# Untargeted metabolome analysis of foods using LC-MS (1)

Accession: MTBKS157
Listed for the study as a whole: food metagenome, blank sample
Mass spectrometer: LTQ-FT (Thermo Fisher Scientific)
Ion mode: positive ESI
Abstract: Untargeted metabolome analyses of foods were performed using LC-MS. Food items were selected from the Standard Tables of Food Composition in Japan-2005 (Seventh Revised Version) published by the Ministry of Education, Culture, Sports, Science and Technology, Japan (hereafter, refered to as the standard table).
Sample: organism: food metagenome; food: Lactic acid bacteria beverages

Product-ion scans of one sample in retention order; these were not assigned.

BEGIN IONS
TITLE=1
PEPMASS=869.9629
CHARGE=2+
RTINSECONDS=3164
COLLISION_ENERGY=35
861.371 999
750.748 587
750.076 573
1701.018 340
820.625 328
821.387 309
812.181 262
1702.050 248
797.605 233
741.164 208
862.171 195
840.725 185
780.566 162
1703.055 160
END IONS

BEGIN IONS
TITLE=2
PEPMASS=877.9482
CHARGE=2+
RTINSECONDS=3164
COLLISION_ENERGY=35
869.024 999
805.742 671
855.496 611
819.491 562
758.271 548
763.177 421
820.110 400
856.230 364
860.714 339
748.960 338
749.674 304
859.973 301
869.743 265
829.054 214
END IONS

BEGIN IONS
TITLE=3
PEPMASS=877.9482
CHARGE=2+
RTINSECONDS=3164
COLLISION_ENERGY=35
819.704 999
868.969 878
869.748 712
758.289 535
855.809 534
763.190 527
805.852 491
748.916 347
806.614 300
811.047 294
860.816 261
856.646 252
860.039 248
749.843 245
END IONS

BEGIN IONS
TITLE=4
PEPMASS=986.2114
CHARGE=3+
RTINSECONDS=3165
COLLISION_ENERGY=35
1987.698 999
1991.675 769
1258.614 677
1099.202 617
1080.870 591
947.202 572
1975.250 535
1963.232 523
903.322 495
1363.717 488
898.687 481
1094.905 407
1496.719 406
922.913 352
END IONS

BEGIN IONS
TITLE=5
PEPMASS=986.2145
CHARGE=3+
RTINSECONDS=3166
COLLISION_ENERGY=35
947.277 999
903.542 684
1258.800 669
1364.133 530
1108.097 519
1950.650 437
1151.815 435
909.662 411
742.454 370
1030.335 334
1108.791 328
898.613 320
931.915 319
1094.709 264
END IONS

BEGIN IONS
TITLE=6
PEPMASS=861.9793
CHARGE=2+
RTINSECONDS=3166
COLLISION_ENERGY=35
812.789 999
742.400 909
789.769 275
1265.727 174
733.185 150
693.012 112
764.586 110
1595.542 110
803.681 103
746.864 98
937.813 97
853.622 86
1156.946 63
636.646 55
END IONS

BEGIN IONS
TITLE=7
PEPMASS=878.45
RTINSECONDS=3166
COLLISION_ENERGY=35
806.160 999
869.209 894
819.513 742
855.895 452
856.627 273
860.434 232
763.689 221
758.388 210
820.326 205
749.013 186
811.274 177
827.839 176
797.491 173
749.777 171
END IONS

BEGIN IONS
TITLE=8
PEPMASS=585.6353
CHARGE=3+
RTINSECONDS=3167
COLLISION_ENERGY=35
819.375 999
820.147 762
762.919 493
570.917 256
763.673 235
546.588 76
537.555 47
552.389 39
771.424 36
END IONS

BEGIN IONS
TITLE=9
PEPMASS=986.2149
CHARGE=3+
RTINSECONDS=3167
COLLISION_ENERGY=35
947.284 999
1989.896 937
903.570 629
1258.904 543
932.034 464
1094.693 462
1030.313 442
1975.031 426
1108.627 387
1969.670 366
1979.831 352
1961.665 346
909.525 302
1250.257 295
END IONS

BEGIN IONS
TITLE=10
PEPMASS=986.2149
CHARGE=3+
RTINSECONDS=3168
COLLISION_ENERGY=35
993.481 999
1979.307 750
1987.192 738
1883.309 729
1964.704 611
1911.141 584
1943.117 493
1871.397 462
1982.759 449
1989.468 442
1020.944 441
1999.040 386
1975.545 381
1830.518 344
END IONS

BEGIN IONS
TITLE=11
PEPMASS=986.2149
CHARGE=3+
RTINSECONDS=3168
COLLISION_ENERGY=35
947.499 999
1988.690 963
903.696 660
1258.979 634
1108.800 553
1363.759 487
1151.746 487
1979.265 478
1030.253 414
742.453 389
941.454 332
1081.434 328
898.733 319
1364.629 319
END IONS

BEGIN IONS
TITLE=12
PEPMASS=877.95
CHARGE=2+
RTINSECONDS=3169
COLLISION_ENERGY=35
805.664 999
869.222 711
855.478 612
856.123 463
749.185 461
820.120 353
819.518 345
827.679 337
763.165 298
859.991 257
758.444 251
810.873 245
868.476 218
603.711 182
END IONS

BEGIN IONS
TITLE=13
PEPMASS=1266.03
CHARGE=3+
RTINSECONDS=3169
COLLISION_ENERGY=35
1981.477 999
1922.024 461
1965.130 451
1997.928 411
1484.344 333
1977.877 303
1975.015 225
1999.620 201
827.549 196
1991.095 187
1941.944 174
1972.651 152
1860.413 148
1863.455 134
END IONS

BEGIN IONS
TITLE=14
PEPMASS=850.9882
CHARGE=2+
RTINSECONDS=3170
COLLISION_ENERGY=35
792.371 999
1260.823 676
1470.905 516
735.881 343
1151.838 200
632.940 190
959.635 181
898.697 166
803.264 138
550.220 111
742.438 103
441.278 100
731.007 92
1094.726 73
END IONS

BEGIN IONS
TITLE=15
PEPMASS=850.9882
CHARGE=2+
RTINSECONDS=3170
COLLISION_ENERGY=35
792.460 999
1260.758 474
1470.871 416
735.886 374
632.939 184
1151.908 161
959.566 140
898.761 138
803.336 118
550.250 94
742.509 93
731.096 90
1094.678 72
441.358 71
END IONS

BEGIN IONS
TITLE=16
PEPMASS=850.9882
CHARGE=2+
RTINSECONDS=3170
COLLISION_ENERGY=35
792.626 999
1260.780 413
736.051 405
1470.839 253
633.169 236
1261.792 207
1471.915 198
898.638 153
803.328 126
1151.758 123
959.563 115
550.337 105
730.999 100
441.362 92
END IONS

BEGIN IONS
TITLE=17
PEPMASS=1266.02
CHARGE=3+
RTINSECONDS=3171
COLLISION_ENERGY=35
1974.929 999
1913.706 546
1883.442 545
1997.872 514
1936.513 418
1994.189 267
1989.672 249
1964.244 210
1484.167 195
1992.807 171
1957.357 160
1886.317 154
1996.240 130
1808.709 122
END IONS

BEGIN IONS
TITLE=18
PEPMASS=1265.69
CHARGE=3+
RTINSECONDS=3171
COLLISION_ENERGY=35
1980.745 999
1851.947 243
1936.463 194
1997.576 188
1986.984 171
1957.000 162
1974.425 158
1927.437 158
1905.214 149
1856.964 136
1932.034 129
1981.352 117
1975.400 95
1937.904 93
END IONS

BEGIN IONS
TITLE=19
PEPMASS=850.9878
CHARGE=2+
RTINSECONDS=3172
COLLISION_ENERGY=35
792.390 999
1260.792 501
1470.813 445
735.970 266
898.718 157
633.005 148
959.639 146
803.291 141
1151.771 140
742.492 107
731.056 82
441.388 79
550.342 63
793.548 60
END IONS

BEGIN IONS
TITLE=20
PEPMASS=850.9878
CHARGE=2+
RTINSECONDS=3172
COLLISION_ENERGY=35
792.506 999
1260.744 474
1470.849 437
735.846 246
959.620 161
1151.840 157
803.283 134
742.367 133
898.698 119
632.871 110
550.314 102
441.424 76
730.972 68
1471.981 66
END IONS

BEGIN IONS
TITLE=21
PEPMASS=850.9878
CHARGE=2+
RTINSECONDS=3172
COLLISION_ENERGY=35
792.626 999
736.056 375
1260.746 349
1470.834 288
1261.773 202
633.127 191
1471.901 173
959.613 133
898.719 126
1151.795 109
803.331 90
441.351 78
742.405 77
550.246 76
END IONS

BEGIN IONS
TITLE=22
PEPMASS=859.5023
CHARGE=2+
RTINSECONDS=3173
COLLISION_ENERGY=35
806.842 999
727.787 424
1667.847 293
841.743 212
441.518 200
820.519 190
1460.035 170
648.297 142
737.031 123
798.806 122
899.556 117
588.417 91
1709.845 87
766.974 77
END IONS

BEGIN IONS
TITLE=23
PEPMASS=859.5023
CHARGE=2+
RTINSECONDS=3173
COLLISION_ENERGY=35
624.570 999
1392.653 967
837.606 941
668.292 800
746.451 787
735.957 726
793.049 701
1079.295 616
731.794 579
726.159 578
1260.984 543
725.464 530
1265.851 524
899.612 520
END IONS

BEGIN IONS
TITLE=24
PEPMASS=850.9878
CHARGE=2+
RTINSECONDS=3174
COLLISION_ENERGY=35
792.385 999
1260.825 562
1470.917 557
735.932 306
898.750 182
959.622 180
1151.759 165
633.016 160
803.398 127
1094.826 109
550.084 93
742.403 91
1016.590 70
731.028 61
END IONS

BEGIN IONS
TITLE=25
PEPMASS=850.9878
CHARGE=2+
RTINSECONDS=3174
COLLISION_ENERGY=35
792.497 999
1260.770 462
1470.830 394
735.901 351
632.957 162
1151.824 161
898.665 157
959.594 151
803.359 131
731.014 113
742.501 111
550.146 102
441.343 100
607.370 57
END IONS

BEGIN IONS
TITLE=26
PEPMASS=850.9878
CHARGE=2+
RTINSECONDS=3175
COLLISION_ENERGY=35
792.643 999
1260.746 331
736.134 288
1470.819 254
1471.904 227
1261.763 199
633.148 136
1151.843 125
959.555 117
898.702 98
550.254 94
803.326 87
731.197 85
742.533 75
END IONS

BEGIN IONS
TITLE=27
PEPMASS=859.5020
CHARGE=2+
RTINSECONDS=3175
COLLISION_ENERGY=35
793.988 999
686.127 706
1260.703 586
567.715 513
971.465 490
1025.571 477
1070.476 424
1644.212 404
572.122 394
1710.103 308
1672.768 300
1651.636 239
1621.707 167
741.767 167
END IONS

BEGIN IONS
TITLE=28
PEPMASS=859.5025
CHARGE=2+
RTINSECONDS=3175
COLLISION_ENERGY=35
1704.563 999
827.999 229
1612.491 112
835.133 80
862.623 74
1686.187 53
319.588 41
1605.226 37
1014.191 34
END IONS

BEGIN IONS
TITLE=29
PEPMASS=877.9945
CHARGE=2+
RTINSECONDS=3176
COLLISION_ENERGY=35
819.488 999
762.903 290
855.946 158
1205.786 115
706.070 109
820.412 87
1524.992 80
550.351 79
1314.924 75
660.140 70
802.963 65
868.729 64
707.558 60
952.557 60
END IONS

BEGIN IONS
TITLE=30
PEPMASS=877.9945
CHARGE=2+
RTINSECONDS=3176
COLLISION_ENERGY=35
819.546 999
762.959 384
1314.717 303
1524.859 232
659.919 184
758.082 167
1205.745 145
1148.847 110
952.604 87
550.167 84
1013.614 84
869.329 76
748.868 70
803.329 63
END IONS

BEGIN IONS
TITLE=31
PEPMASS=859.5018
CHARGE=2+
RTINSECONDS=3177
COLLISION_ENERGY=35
1146.453 999
1718.391 671
731.808 660
837.813 574
742.254 509
772.643 450
792.598 414
550.367 345
845.576 344
777.119 300
833.032 277
989.855 266
648.172 252
323.242 249
END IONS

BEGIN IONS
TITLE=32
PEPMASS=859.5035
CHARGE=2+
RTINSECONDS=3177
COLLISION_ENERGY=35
1047.184 999
779.701 576
944.564 571
778.754 538
800.430 451
1111.261 434
1709.993 336
1019.394 321
783.639 314
801.149 289
836.519 272
1260.573 271
1264.708 269
607.129 267
END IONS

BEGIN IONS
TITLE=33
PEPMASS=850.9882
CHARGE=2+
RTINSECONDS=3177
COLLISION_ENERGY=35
793.121 999
736.497 293
1261.796 231
1471.882 212
633.334 188
1472.822 168
1262.670 138
1152.757 125
1261.040 125
960.655 87
731.550 83
634.005 62
743.546 60
551.333 60
END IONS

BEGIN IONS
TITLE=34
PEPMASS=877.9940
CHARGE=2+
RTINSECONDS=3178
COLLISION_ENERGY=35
819.431 999
762.908 324
1524.977 247
1314.636 209
550.276 107
1205.919 101
1013.591 92
952.682 90
601.393 83
803.337 74
659.967 60
869.615 57
757.935 43
1148.770 42
END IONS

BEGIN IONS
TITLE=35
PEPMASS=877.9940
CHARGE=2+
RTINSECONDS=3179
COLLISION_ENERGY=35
819.424 999
762.855 446
1314.738 332
1524.820 267
659.930 163
1205.709 146
758.071 115
952.672 94
1013.676 91
550.226 87
820.278 85
803.266 78
1088.611 66
1148.818 63
END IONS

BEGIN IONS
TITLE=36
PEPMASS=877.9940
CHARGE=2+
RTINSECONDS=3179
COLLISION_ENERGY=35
819.781 999
763.242 381
1315.825 220
1526.001 166
1314.724 150
1014.630 97
749.216 95
550.220 91
1524.808 79
659.853 76
660.479 75
764.035 75
1206.553 67
805.850 65
END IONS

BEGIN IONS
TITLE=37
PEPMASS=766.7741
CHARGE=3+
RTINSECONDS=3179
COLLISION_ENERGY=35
1943.723 999
1984.090 226
722.994 214
1944.462 137
1982.890 130
1929.199 128
1981.995 114
1991.458 113
1811.201 107
1915.857 100
1988.297 96
1935.548 91
630.374 79
1940.902 75
END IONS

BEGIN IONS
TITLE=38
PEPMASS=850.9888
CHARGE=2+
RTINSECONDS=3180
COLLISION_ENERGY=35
793.232 999
1261.852 282
736.302 259
1262.805 246
736.989 217
1471.887 200
1472.759 178
731.619 160
634.065 94
898.691 85
960.640 84
1260.731 78
743.466 70
959.658 69
END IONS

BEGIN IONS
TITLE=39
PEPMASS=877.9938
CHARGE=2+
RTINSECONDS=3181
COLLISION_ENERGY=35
819.394 999
762.907 308
1524.851 291
1314.708 251
660.013 181
1205.737 150
820.081 134
550.291 94
1148.737 90
803.341 88
952.663 88
758.076 83
742.499 75
1013.617 68
END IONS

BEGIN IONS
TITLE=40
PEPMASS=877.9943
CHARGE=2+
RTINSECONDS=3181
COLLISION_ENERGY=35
819.443 999
1314.617 224
659.878 198
1524.710 173
762.929 165
1205.620 131
869.236 83
1525.317 80
607.520 67
754.353 62
706.359 59
964.586 53
748.946 47
820.396 45
END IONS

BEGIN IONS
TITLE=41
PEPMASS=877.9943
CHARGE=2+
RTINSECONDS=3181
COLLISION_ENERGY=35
819.820 999
763.215 248
1315.758 179
1525.971 113
1206.755 84
820.645 80
1314.708 78
660.551 78
758.361 51
1525.130 48
659.938 46
1205.783 45
550.273 42
803.456 38
END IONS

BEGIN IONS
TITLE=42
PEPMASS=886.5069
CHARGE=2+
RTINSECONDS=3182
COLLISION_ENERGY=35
826.277 999
850.266 812
1750.736 397
1023.131 332
1727.325 329
1745.589 319
863.058 319
1739.142 291
462.972 261
338.524 238
1630.885 217
1740.069 183
1743.554 140
1742.502 69
END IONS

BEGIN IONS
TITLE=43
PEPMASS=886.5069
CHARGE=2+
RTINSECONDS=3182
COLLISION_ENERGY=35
841.727 999
724.191 580
1331.571 519
677.850 384
843.425 383
1038.156 368
1771.547 333
681.658 302
1330.487 297
796.165 253
1104.459 224
819.097 212
1339.108 205
877.597 188
END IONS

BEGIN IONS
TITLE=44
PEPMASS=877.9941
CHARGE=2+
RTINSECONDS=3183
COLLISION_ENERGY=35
819.643 999
763.029 305
1314.711 187
660.112 155
1524.894 154
1315.786 108
1525.884 85
1205.725 84
758.278 80
550.298 70
952.599 62
803.366 49
749.361 48
1148.741 48
END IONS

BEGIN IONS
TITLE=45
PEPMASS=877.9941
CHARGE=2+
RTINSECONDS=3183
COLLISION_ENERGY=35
820.189 999
763.668 414
1206.754 113
1525.646 112
1526.845 108
1316.796 103
660.261 98
1315.730 93
660.930 75
749.601 68
758.997 68
1014.707 64
821.227 61
1207.860 56
END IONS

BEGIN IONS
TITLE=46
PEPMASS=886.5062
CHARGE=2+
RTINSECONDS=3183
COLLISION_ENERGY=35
877.314 999
841.718 937
1214.466 641
1591.833 614
1307.741 519
784.635 490
850.985 372
842.771 309
785.420 301
1051.625 267
458.221 262
1668.140 262
1006.329 256
868.754 211
END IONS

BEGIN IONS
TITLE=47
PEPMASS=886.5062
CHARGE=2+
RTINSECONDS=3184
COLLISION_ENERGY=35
1106.319 999
814.440 888
1542.002 754
1760.490 619
867.740 545
566.340 377
1486.281 370
446.280 269
843.500 231
352.217 224
1719.999 208
966.262 196
826.283 194
1767.005 188
END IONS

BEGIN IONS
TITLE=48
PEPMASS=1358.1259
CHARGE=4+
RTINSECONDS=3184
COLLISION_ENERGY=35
1961.535 999
1987.558 597
1991.860 196
1993.143 149
1998.589 112
1996.852 80
1990.251 80
1945.056 73
1978.516 67
1969.814 64
1974.669 55
1963.813 40
1976.274 38
1977.615 37
END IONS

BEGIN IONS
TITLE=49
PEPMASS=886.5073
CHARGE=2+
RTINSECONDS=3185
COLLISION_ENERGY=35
1645.923 999
1768.347 646
1726.610 496
1619.884 361
607.290 318
849.992 236
1713.633 211
805.264 190
1749.086 161
1730.392 149
1611.996 130
1581.804 128
1744.718 127
1747.757 125
END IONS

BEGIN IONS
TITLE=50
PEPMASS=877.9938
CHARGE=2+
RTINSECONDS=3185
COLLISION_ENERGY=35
820.402 999
763.624 291
1316.747 178
660.599 170
1315.616 151
1526.943 146
1206.834 136
1526.045 135
758.944 90
1207.939 85
1014.522 66
441.393 53
607.236 50
1314.729 45
END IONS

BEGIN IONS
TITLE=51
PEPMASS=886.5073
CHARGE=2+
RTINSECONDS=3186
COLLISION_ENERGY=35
869.870 999
868.764 533
816.544 405
534.397 255
380.912 222
855.721 190
268.961 181
828.957 169
1000.324 136
1726.336 121
870.471 120
1614.061 115
766.085 108
1713.862 104
END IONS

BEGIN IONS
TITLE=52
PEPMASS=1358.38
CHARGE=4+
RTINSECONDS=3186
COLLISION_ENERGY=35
1960.589 999
1977.459 675
1941.654 645
1966.589 613
1979.122 579
1974.405 567
1970.637 561
1878.953 474
1963.482 433
1994.188 403
1961.839 287
1885.520 285
1975.409 236
1982.156 201
END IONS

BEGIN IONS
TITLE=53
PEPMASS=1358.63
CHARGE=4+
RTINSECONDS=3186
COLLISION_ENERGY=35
1867.743 999
1951.257 914
1983.174 857
1974.256 728
1985.479 647
1971.270 479
1991.443 381
1958.595 321
1931.306 299
1949.520 273
1996.257 267
1868.835 233
1993.542 221
1967.180 204
END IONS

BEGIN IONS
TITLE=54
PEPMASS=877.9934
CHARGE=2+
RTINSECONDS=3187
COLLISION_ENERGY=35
820.473 999
1526.963 294
763.698 291
1316.680 216
1315.662 122
749.624 79
660.882 73
759.037 67
821.618 63
805.874 53
1525.885 50
1207.774 48
1743.632 46
804.615 45
END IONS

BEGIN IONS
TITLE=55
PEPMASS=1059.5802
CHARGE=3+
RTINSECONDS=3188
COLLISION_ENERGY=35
1938.119 999
1979.563 691
1961.578 573
1942.231 531
1995.238 411
1958.871 379
1969.912 368
1964.366 347
1474.115 326
1980.925 282
1368.994 264
1998.432 219
1962.704 177
1966.750 173
END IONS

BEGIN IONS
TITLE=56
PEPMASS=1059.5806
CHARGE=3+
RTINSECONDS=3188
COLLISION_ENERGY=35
1994.322 999
1951.019 488
1987.654 450
1983.516 425
1953.782 296
1982.857 249
1972.416 201
1954.771 197
1368.764 190
1910.514 187
1996.113 184
1956.255 171
1944.119 162
1830.934 159
END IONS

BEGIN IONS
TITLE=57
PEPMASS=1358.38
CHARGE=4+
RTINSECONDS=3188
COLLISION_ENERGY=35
1994.077 999
1980.006 757
1965.746 708
1974.919 658
1936.753 615
1874.750 612
1996.936 557
1946.548 524
1978.251 500
1990.368 490
1982.681 483
1981.292 392
1999.126 333
1976.201 263
END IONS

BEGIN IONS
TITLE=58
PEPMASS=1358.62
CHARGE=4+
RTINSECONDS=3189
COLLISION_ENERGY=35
1990.043 999
1890.680 159
1987.284 117
1997.186 88
1867.339 78
1994.857 69
1986.529 59
1956.568 53
1968.020 50
END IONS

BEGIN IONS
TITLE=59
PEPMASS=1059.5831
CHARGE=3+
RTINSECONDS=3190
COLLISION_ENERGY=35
1873.300 999
1979.525 518
1963.810 384
1965.745 251
1938.736 194
1997.847 173
1964.690 150
1904.423 79
1961.054 78
1881.492 78
1990.758 77
1848.589 73
1218.382 73
1474.016 68
END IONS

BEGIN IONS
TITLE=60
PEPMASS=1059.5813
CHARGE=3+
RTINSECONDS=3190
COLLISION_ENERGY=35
1975.725 999
1961.788 653
1997.440 601
1976.589 556
1974.435 519
1962.416 456
1368.811 416
1982.867 384
1474.375 347
1020.701 330
1218.242 215
1994.646 195
1218.950 180
1964.795 166
END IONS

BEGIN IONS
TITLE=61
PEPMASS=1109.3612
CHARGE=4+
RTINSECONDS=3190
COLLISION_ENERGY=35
1952.072 999
1998.628 859
1982.828 607
1949.905 372
1955.860 290
1929.710 270
1974.791 261
1927.218 253
1957.349 241
1928.912 231
1978.394 228
1880.493 216
1940.703 210
1905.847 204
END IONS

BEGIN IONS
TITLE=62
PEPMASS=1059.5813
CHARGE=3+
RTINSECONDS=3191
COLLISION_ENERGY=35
1995.409 999
1999.583 792
1915.537 563
1369.531 495
1474.426 474
1989.654 438
1020.997 325
1988.381 299
1942.816 291
1218.843 275
1973.947 270
1973.329 259
1977.476 258
1952.458 230
END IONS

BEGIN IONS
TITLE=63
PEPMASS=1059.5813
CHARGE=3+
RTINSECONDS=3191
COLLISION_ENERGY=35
1993.979 999
1943.832 547
1968.995 457
1906.656 175
1980.044 126
1992.672 121
1967.009 90
1991.232 75
1960.712 49
1925.367 42
1929.344 36
1957.071 33
1999.675 30
END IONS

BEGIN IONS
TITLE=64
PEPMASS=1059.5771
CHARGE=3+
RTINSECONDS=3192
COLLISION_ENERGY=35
1959.693 999
1991.401 407
1909.900 367
1934.660 327
1909.149 249
1993.918 233
1966.314 213
1982.599 202
1942.563 174
1848.659 166
1473.981 160
1902.816 139
1998.899 133
1218.286 120
END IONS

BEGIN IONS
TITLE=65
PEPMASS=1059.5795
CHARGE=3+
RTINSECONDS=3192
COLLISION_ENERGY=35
1990.363 999
1980.341 662
1973.922 618
1981.064 483
1020.746 433
1473.966 397
1218.599 379
1882.857 264
1368.811 252
1832.644 248
1987.112 225
1994.830 220
1956.810 204
1937.712 195
END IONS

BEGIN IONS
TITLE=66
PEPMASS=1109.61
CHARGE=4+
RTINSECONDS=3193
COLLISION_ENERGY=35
1913.606 999
1922.990 961
1987.433 577
1989.562 513
1986.359 429
1970.553 406
1880.654 383
1962.298 346
1877.246 345
1996.922 302
1993.050 286
1988.693 268
1972.668 249
1976.112 219
END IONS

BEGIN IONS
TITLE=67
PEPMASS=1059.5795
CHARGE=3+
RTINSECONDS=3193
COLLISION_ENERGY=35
1916.196 999
1973.360 715
1974.322 566
1995.369 495
1986.945 493
1960.833 473
1474.301 415
1932.821 340
1984.868 328
1218.681 308
1926.427 286
1930.012 271
1020.871 268
1937.880 267
END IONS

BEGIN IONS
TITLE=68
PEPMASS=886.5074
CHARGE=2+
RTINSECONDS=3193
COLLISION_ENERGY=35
1730.843 999
828.921 622
1536.008 350
533.223 349
975.603 334
1675.846 278
428.407 231
764.767 210
1726.747 178
550.262 176
1562.812 175
403.197 108
1332.496 103
1768.693 77
END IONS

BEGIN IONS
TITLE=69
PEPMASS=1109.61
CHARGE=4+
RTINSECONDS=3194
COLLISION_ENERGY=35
1999.174 999
1997.864 660
1986.351 590
1993.403 585
1983.442 252
1949.066 248
1931.520 230
1970.031 229
1936.696 223
1959.661 217
1885.838 175
1974.343 127
1914.939 118
1995.751 111
END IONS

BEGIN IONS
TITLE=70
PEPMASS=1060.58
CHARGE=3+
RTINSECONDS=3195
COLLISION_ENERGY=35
1985.868 999
1938.700 420
1996.651 230
1939.652 216
1987.302 213
1953.345 187
1961.235 161
1948.769 161
1932.087 152
1998.241 142
1998.871 140
1883.491 139
1474.455 129
1860.908 126
END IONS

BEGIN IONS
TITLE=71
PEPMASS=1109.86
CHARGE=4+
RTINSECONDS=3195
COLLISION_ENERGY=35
1969.986 999
1971.382 924
1915.661 910
1984.908 877
1985.911 820
1909.916 662
1922.391 515
1983.290 367
1076.475 321
1984.157 306
1989.166 244
1931.278 229
1917.346 216
1948.966 209
END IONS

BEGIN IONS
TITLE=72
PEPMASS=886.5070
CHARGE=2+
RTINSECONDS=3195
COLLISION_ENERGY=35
828.451 999
771.918 780
669.081 739
767.131 673
804.476 416
1556.630 361
1771.448 327
846.292 299
763.670 229
1737.972 217
1608.588 203
803.273 196
1542.836 181
779.402 180
END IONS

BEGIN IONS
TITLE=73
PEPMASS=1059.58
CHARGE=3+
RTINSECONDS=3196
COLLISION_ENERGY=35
1974.944 999
1986.264 805
1995.401 659
1989.020 619
1891.647 395
1939.350 368
1975.874 360
1999.370 313
1899.274 223
1925.708 222
1888.368 166
1963.564 123
1882.819 102
1971.818 101
END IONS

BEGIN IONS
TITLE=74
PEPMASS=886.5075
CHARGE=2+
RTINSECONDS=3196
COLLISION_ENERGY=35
828.517 999
669.154 306
1107.051 277
756.379 273
1758.062 242
1079.982 238
1542.998 211
1124.772 180
773.174 164
954.299 151
674.858 142
1047.148 135
772.123 124
926.065 121
END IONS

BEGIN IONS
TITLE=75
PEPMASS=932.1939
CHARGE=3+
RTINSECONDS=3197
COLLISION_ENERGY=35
1951.793 999
893.338 971
1283.057 899
1177.932 886
1972.461 647
1948.459 560
1027.303 534
822.560 472
1973.710 340
1989.273 281
1979.997 268
1094.806 246
855.608 225
1906.572 210
END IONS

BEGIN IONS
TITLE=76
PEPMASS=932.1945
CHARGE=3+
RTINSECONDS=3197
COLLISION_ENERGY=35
893.268 999
1927.085 903
1177.592 693
1999.849 580
1978.680 564
1027.294 474
1282.791 452
1870.813 446
1993.404 439
1974.680 405
1989.278 361
1900.014 331
1973.967 331
1878.562 317
END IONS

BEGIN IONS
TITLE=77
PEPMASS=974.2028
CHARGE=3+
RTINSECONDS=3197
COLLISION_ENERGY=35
1861.534 999
1994.683 724
1988.883 628
1992.780 410
1905.608 373
1949.783 370
1960.735 346
1908.950 309
1998.579 284
1947.993 247
1999.669 212
1965.296 177
935.512 173
1901.106 165
END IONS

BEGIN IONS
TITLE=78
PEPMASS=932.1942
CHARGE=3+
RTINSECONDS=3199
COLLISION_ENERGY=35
893.209 999
1177.674 714
1282.810 708
1999.929 402
1027.077 382
1963.156 301
1968.694 265
822.410 248
1980.957 245
1996.112 230
1872.576 227
1990.791 200
898.680 195
851.035 187
END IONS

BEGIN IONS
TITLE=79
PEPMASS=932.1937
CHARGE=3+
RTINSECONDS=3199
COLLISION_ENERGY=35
893.314 999
1282.971 839
1177.851 666
1027.271 634
1999.115 437
1953.098 399
1997.366 319
851.205 276
1887.832 211
822.560 210
1094.834 170
766.023 162
1334.595 149
742.390 148
END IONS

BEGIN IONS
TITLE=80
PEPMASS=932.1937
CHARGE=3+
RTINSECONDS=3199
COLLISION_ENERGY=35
1998.110 999
1941.307 448
1974.676 436
1989.651 424
1988.013 341
1988.740 338
893.034 213
1282.696 193
1177.760 128
1893.508 127
1925.792 114
1944.217 110
1027.010 107
1923.855 98
END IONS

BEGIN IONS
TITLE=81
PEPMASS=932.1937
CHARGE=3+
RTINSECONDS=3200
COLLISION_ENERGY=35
893.533 999
1283.327 500
1177.888 463
1985.280 238
1027.673 191
855.708 137
1282.600 130
851.046 127
822.342 122
1991.926 112
898.660 110
1952.302 107
1027.057 105
1982.877 99
END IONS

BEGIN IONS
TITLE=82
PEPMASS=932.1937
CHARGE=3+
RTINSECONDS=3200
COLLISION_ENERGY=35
893.726 999
1283.916 523
1965.025 336
1178.783 334
1027.488 284
1913.576 261
1283.207 222
1178.088 214
822.681 192
851.745 182
1028.203 170
1950.929 136
856.430 110
898.610 105
END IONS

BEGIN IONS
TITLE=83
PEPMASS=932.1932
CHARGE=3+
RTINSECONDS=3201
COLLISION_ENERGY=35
893.185 999
1282.769 888
1177.629 548
1027.240 548
1953.969 484
1988.725 360
1983.443 233
1954.977 232
850.846 215
1947.856 209
822.319 202
1994.802 190
898.781 181
1996.802 175
END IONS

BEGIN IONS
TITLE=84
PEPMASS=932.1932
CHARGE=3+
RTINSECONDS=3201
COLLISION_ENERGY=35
893.299 999
1282.996 867
1177.886 677
1027.106 358
822.500 288
855.481 279
898.628 180
1151.761 171
850.951 160
1027.773 152
1094.741 137
742.513 122
949.094 110
730.989 97
END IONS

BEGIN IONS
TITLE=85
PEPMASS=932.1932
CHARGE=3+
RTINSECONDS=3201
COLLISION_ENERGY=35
1983.460 999
1177.838 726
1282.784 720
1988.982 699
893.220 659
1943.905 573
1985.231 436
1939.763 404
1977.202 399
1848.340 367
1027.164 361
1968.174 343
1980.774 327
1971.119 318
END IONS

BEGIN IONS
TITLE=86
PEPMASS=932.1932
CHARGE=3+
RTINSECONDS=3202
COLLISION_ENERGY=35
893.463 999
1283.347 487
1027.333 469
1178.263 422
1282.691 281
1177.617 221
822.620 220
898.656 183
855.761 169
1151.805 152
850.923 141
766.062 127
1094.819 123
1952.684 112
END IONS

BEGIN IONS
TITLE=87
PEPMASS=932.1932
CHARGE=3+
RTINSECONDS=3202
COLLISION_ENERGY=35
893.698 999
1283.528 627
1178.448 436
1986.150 340
1990.171 297
1027.778 294
1993.632 177
822.695 165
855.851 143
851.372 128
1972.296 111
1177.814 109
1996.694 107
766.223 91
END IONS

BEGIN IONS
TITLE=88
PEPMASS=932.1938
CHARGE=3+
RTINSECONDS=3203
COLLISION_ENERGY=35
1993.984 999
893.092 708
1913.336 531
1282.680 525
1027.049 466
1980.515 457
1177.623 418
1932.094 383
1979.515 341
1978.356 303
1987.265 277
1964.092 266
1151.734 209
1998.411 207
END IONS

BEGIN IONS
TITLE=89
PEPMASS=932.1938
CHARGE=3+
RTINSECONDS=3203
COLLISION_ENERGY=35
893.445 999
1177.933 557
1283.369 444
1282.669 280
1027.693 277
822.604 232
1027.076 192
851.238 167
855.754 142
1151.746 125
1094.790 123
898.680 116
742.404 112
1982.558 109
END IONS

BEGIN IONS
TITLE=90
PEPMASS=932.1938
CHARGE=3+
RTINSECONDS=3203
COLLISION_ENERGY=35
893.756 999
1283.786 591
1178.776 307
1178.161 280
1027.498 227
1028.192 217
823.187 150
856.041 141
1980.319 137
1938.158 126
1283.157 124
851.360 120
1974.831 80
548.138 78
END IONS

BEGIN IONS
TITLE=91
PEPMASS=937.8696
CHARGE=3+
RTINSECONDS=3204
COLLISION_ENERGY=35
1983.860 999
1926.133 611
1977.387 608
1945.161 525
1886.070 430
1975.253 417
899.113 390
1934.957 390
1931.712 349
1916.383 300
1922.070 297
1929.037 281
1987.854 270
1996.057 247
END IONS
